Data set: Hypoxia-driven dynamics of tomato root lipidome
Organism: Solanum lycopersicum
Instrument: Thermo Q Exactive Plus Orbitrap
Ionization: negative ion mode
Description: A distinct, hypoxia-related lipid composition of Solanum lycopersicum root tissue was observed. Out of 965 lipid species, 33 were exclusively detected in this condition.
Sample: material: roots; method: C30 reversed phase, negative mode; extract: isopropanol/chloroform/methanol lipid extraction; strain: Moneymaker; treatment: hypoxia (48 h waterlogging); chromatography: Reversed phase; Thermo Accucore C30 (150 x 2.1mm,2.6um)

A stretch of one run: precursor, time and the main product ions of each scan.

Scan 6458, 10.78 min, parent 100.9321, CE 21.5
             mass/charge    RelativeIntensity [%]
                  70.021                        4
                 100.932                      100

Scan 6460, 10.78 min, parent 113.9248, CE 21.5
             mass/charge    RelativeIntensity [%]
                  59.049                        2
                  68.994                       41
                  69.998                       33
                  97.930                       12
                 113.925                      100

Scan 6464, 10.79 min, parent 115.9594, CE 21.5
             mass/charge    RelativeIntensity [%]
                  70.440                        9
                  99.924                      100

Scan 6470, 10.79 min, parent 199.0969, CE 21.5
             mass/charge    RelativeIntensity [%]
                  84.008                       15
                  96.925                       21
                  97.930                       15
                  99.924                       33
                 110.941                       22
                 111.081                       15
                 125.004                       13
                 127.150                       15
                 129.150                       15
                 137.097                       20
                 152.914                       20
                 155.070                       15
                 155.107                       75
                 156.894                       64
                 166.890                       21
                 182.859                       16
                 199.097                      100

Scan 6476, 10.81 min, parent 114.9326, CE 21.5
             mass/charge    RelativeIntensity [%]
                  68.994                       16
                  71.049                        2
                  83.929                        2
                  97.930                        8
                  99.924                       73
                 114.933                      100

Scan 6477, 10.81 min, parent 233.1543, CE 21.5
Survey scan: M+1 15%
             mass/charge    RelativeIntensity [%]
                  83.049                        2
                  97.064                        1
                 159.065                        1
                 188.943                        1
                 233.154                      100

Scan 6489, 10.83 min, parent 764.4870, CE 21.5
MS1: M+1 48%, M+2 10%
             mass/charge    RelativeIntensity [%]
                  84.940                        2
                  84.946                        5
                 168.006                        3
                 277.185                        2
                 277.217                       79
                 277.248                        3
                 279.202                        3
                 279.233                       82
                 279.265                        2
                 413.210                        3
                 415.224                        3
                 484.248                        3
                 502.256                        4
                 764.487                      100

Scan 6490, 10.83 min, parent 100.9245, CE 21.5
             mass/charge    RelativeIntensity [%]
                  99.924                       38
                 100.898                        1
                 100.925                       38
                 100.932                      100

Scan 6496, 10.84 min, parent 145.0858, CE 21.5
             mass/charge    RelativeIntensity [%]
                  83.048                        3
                  99.924                        8
                 100.932                       66
                 101.059                        4
                 101.932                        9
                 115.919                      100
                 116.919                       10
                 116.927                        4
                 145.085                        2

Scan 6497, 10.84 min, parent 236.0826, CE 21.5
             mass/charge    RelativeIntensity [%]
                  85.919                       10
                  87.924                       12
                  91.930                       22
                 103.919                       34
                 107.925                       11
                 112.984                       12
                 145.929                       17
                 149.858                        8
                 174.009                       22
                 176.025                       74
                 178.040                      100
                 190.927                       15
                 203.941                       12
                 236.084                       16

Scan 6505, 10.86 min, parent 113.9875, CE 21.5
             mass/charge    RelativeIntensity [%]
                  59.049                        2
                  68.994                      100
                  69.998                       83
                  97.930                       22
                 113.988                       17

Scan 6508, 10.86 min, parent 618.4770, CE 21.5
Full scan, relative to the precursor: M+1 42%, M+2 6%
             mass/charge    RelativeIntensity [%]
                  68.717                        2
                  68.721                        6
                  70.183                        4
                  70.188                        2
                  94.955                        1
                 618.477                      100

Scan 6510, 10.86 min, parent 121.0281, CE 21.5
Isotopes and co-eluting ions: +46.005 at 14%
             mass/charge    RelativeIntensity [%]
                  94.028                        4
                 105.977                        2
                 121.028                      100

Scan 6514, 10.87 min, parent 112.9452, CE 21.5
             mass/charge    RelativeIntensity [%]
                  68.994                      100

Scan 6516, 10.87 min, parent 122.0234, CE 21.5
             mass/charge    RelativeIntensity [%]
                  57.274                        5
                  57.739                        5
                  59.666                        5
                  90.509                        5
                  93.314                        5
                  94.028                       31
                  97.263                        6
                  97.269                       10
                 102.635                        5
                 115.271                        6
                 122.024                      100

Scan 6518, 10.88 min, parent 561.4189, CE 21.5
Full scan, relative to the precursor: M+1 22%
             mass/charge    RelativeIntensity [%]
                 181.947                        5
                 279.164                        5
                 333.211                       36
                 413.467                        5
                 428.251                        7
                 498.919                        7
                 561.420                      100

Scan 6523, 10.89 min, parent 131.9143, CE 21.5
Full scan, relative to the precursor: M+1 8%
             mass/charge    RelativeIntensity [%]
                  99.924                        7
                 100.932                        6
                 115.919                      100

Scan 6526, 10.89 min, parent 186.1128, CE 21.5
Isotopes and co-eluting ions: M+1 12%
             mass/charge    RelativeIntensity [%]
                  62.908                        2
                  97.064                        3
                  99.924                        3
                 125.096                       65
                 139.888                        3
                 141.903                        4
                 142.897                        7
                 143.070                        3
                 158.892                       15
                 165.804                        2
                 169.085                        3
                 186.112                      100

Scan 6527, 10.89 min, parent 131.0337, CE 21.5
             mass/charge    RelativeIntensity [%]
                  53.077                        4
                  69.033                        5
                  85.064                       15
                  87.044                       30
                  98.938                        8
                  99.924                       25
                 105.061                        5
                 113.119                        5
                 113.925                      100
                 131.034                       20

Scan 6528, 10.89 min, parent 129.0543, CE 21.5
             mass/charge    RelativeIntensity [%]
                  85.028                       70
                  97.091                       21
                  99.924                      100
                 101.023                       25
                 129.054                       41

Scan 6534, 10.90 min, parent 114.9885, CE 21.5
             mass/charge    RelativeIntensity [%]
                  68.994                       23
                  97.930                       11
                  99.924                      100
                 114.988                        2

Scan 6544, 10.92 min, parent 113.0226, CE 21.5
             mass/charge    RelativeIntensity [%]
                  68.994                      100

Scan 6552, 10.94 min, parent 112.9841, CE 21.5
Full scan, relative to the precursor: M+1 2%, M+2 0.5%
             mass/charge    RelativeIntensity [%]
                  68.994                      100
                 112.984                       11

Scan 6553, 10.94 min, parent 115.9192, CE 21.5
             mass/charge    RelativeIntensity [%]
                  70.444                        1
                  70.449                        1
                  99.924                       12
                 115.919                      100

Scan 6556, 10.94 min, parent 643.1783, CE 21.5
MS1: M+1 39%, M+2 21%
             mass/charge    RelativeIntensity [%]
                  67.983                        3
                  92.101                        3
                 100.932                       22
                 115.919                       46
                 158.974                      100
                 628.047                        4

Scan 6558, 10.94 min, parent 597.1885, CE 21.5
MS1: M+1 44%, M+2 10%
             mass/charge    RelativeIntensity [%]
                 100.932                       16
                 112.984                       17
                 115.919                       40
                 118.919                        3
                 158.974                      100
                 299.200                        4
                 306.946                        3
                 359.345                        4
                 454.720                        4

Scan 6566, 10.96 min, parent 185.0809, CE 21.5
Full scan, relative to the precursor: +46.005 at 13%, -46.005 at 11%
             mass/charge    RelativeIntensity [%]
                 123.080                       11
                 125.096                       21
                 129.054                        6
                 139.887                        8
                 140.899                       56
                 141.091                      100
                 141.904                        9
                 156.894                       75
                 175.075                        6
                 185.081                       66

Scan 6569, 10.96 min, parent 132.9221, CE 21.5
             mass/charge    RelativeIntensity [%]
                 100.932                        8
                 115.919                      100
                 116.920                        4
                 132.922                       20

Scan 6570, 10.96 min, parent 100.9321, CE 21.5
             mass/charge    RelativeIntensity [%]
                  57.033                        1
                  83.929                        1
                 100.932                      100

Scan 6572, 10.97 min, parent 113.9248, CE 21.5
             mass/charge    RelativeIntensity [%]
                  59.049                        3
                  68.994                       57
                  69.998                       53
                  70.018                        7
                  70.022                        5
                  89.910                        1
                  93.995                        1
                  97.930                       15
                 113.925                      100

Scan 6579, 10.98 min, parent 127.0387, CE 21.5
             mass/charge    RelativeIntensity [%]
                  83.048                      100
                  92.082                       34
                  98.989                       34
                 127.039                       75

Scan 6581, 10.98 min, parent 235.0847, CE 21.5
             mass/charge    RelativeIntensity [%]
                  69.064                      100
                  69.068                       76
                  84.975                        6
                  90.932                       24
                 102.932                        8
                 103.919                       17
                 106.927                        8
                 107.982                        6
                 138.871                        7
                 145.016                       30
                 146.958                        9
                 173.010                       11
                 190.928                        7
                 202.939                       19
                 220.061                        7

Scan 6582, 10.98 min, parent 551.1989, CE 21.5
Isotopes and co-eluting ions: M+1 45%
             mass/charge    RelativeIntensity [%]
                  68.994                        9
                 112.984                      100
                 204.145                        3
                 291.239                        3

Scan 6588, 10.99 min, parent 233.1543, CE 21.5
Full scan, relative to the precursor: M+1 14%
             mass/charge    RelativeIntensity [%]
                  83.049                        2
                  86.906                        1
                 159.066                        1
                 188.941                        2
                 200.939                        1
                 233.154                      100

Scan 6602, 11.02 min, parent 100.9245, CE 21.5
             mass/charge    RelativeIntensity [%]
                  99.924                       35
                 100.898                        1
                 100.925                       36
                 100.932                      100
                 101.023                        1

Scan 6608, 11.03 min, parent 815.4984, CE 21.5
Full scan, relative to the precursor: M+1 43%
             mass/charge    RelativeIntensity [%]
                  75.890                        1
                  84.115                        1
                 105.892                        1
                 772.666                        1
                 815.499                      100

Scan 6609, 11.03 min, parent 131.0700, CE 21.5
             mass/charge    RelativeIntensity [%]
                  54.986                        5
                  69.033                        8
                  85.064                       29
                  87.044                       47
                  99.924                       49
                 113.925                      100
                 131.070                       41

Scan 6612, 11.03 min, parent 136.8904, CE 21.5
             mass/charge    RelativeIntensity [%]
                  71.030                       23
                  93.033                       34
                 111.028                        4
                 136.890                      100

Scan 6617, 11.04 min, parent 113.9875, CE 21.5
             mass/charge    RelativeIntensity [%]
                  57.033                        2
                  59.049                        5
                  68.994                      100
                  69.998                       91
                  97.930                       19
                 113.987                       18

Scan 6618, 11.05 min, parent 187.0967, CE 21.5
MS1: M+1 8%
             mass/charge    RelativeIntensity [%]
                  59.012                        2
                  63.025                        1
                  90.931                        1
                  99.924                        2
                 111.057                        1
                 112.995                        1
                 113.925                        2
                 115.919                        1
                 125.096                       44
                 126.099                        3
                 142.897                        5
                 143.070                        1
                 143.898                        8
                 158.892                        9
                 159.893                        7
                 169.086                        2
                 187.097                      100

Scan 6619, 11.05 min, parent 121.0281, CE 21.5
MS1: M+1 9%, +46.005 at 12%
             mass/charge    RelativeIntensity [%]
                  54.939                        2
                  94.028                        8
                 121.028                      100

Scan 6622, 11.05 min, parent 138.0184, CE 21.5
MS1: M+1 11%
             mass/charge    RelativeIntensity [%]
                  96.958                        3
                 108.020                        8
                 111.007                        3
                 138.018                      100

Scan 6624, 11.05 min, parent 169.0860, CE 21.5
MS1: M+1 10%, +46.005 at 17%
             mass/charge    RelativeIntensity [%]
                  71.048                        7
                  72.893                        3
                  97.064                        5
                 125.059                        7
                 125.096                      100
                 134.030                        4
                 169.086                       38

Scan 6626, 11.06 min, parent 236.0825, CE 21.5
             mass/charge    RelativeIntensity [%]
                  87.924                       11
                  91.930                       24
                 103.919                       31
                 107.925                       14
                 135.993                       12
                 145.930                        9
                 146.937                       10
                 172.795                        8
                 174.008                       27
                 176.024                       80
                 178.040                      100
                 190.927                       13
                 204.940                       10
                 236.083                       22

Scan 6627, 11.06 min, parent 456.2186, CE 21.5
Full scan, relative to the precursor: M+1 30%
             mass/charge    RelativeIntensity [%]
                  80.014                        8
                  80.075                       10
                  99.924                       50
                 100.932                       11
                 115.919                       39
                 138.892                        9
                 144.922                       53
                 158.189                       10
                 179.999                        9
                 254.175                        9
                 349.111                        9
                 411.220                      100

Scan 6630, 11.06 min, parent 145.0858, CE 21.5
             mass/charge    RelativeIntensity [%]
                  83.048                        3
                  99.925                        6
                 100.932                       61
                 101.059                        5
                 101.932                        6
                 115.919                      100
                 116.919                       11
                 116.927                        4
                 145.085                        2

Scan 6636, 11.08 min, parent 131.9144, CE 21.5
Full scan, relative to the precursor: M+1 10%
             mass/charge    RelativeIntensity [%]
                  99.924                        6
                 100.932                        6
                 115.919                      100

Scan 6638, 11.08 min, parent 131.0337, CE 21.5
             mass/charge    RelativeIntensity [%]
                  59.012                        6
                  70.941                       29
                  70.945                        9
                  85.064                       18
                  87.044                       40
                  99.924                       27
                 101.868                        5
                 113.925                      100
                 131.034                       19

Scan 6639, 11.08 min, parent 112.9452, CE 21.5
             mass/charge    RelativeIntensity [%]
                  68.994                      100

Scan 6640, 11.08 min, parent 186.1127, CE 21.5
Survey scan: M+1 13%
             mass/charge    RelativeIntensity [%]
                  71.061                       14
                  71.064                        3
                 104.981                        2
                 125.096                       63
                 127.888                        3
                 139.888                        3
                 141.903                        3
                 142.897                       12
                 143.069                        2
                 158.892                       20
                 174.186                        3
                 186.113                      100

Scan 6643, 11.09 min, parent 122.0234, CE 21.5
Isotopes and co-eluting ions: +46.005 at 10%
             mass/charge    RelativeIntensity [%]
                  77.980                        5
                  94.028                       37
                 119.934                        5
                 122.023                      100

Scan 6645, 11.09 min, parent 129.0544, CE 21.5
             mass/charge    RelativeIntensity [%]
                  71.095                       72
                  71.099                       71
                  73.044                       25
                  85.028                       98
                  99.924                      100
                 101.023                       53
                 129.054                       47

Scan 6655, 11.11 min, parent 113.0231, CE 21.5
             mass/charge    RelativeIntensity [%]
                  68.994                      100

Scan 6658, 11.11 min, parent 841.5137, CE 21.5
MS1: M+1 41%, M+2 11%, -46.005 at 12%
             mass/charge    RelativeIntensity [%]
                 221.089                        1
                 223.090                        1
                 243.876                        1
                 577.892                        1
                 597.002                        1
                 781.522                        1
                 841.514                      100

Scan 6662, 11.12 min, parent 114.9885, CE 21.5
             mass/charge    RelativeIntensity [%]
                  68.994                       19
                  97.930                       10
                  99.924                      100

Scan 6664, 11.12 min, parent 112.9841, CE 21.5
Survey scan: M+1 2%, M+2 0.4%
             mass/charge    RelativeIntensity [%]
                  68.994                      100
                 112.984                       10

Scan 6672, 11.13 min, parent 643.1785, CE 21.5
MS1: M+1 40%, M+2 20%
             mass/charge    RelativeIntensity [%]
                  93.873                        4
                  97.997                        3
                 100.932                       19
                 115.919                       49
                 158.974                      100
                 184.818                        4
                 214.101                        4
                 275.130                        4
                 309.812                        4
                 330.686                        5
                 363.183                        4

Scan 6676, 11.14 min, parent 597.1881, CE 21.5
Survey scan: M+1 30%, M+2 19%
             mass/charge    RelativeIntensity [%]
                  63.008                        5
                  66.904                        4
                 100.932                       16
                 112.984                       19
                 115.919                       49
                 158.974                      100
                 181.103                        4
                 202.984                        5
                 315.976                        4

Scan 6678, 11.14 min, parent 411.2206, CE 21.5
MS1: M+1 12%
             mass/charge    RelativeIntensity [%]
                  73.927                        3
                 116.927                        4
                 196.880                        3
                 217.923                        5
                 262.164                        3
                 411.220                      100

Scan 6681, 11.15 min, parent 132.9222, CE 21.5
             mass/charge    RelativeIntensity [%]
                 100.932                        8
                 115.919                      100
                 116.920                        5
                 132.922                       18

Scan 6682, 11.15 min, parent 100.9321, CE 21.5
             mass/charge    RelativeIntensity [%]
                  83.929                        1
                 100.932                      100

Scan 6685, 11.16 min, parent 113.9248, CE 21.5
             mass/charge    RelativeIntensity [%]
                  57.033                        1
                  59.049                        2
                  68.994                       52
                  69.998                       52
                  70.028                        2
                  97.930                       11
                 113.925                      100

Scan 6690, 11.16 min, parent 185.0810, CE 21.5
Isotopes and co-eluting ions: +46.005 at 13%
             mass/charge    RelativeIntensity [%]
                  71.029                       34
                 123.080                       13
                 125.096                       20
                 127.888                        7
                 140.898                       53
                 141.091                      100
                 156.894                       86
                 180.936                        7
                 185.081                       65
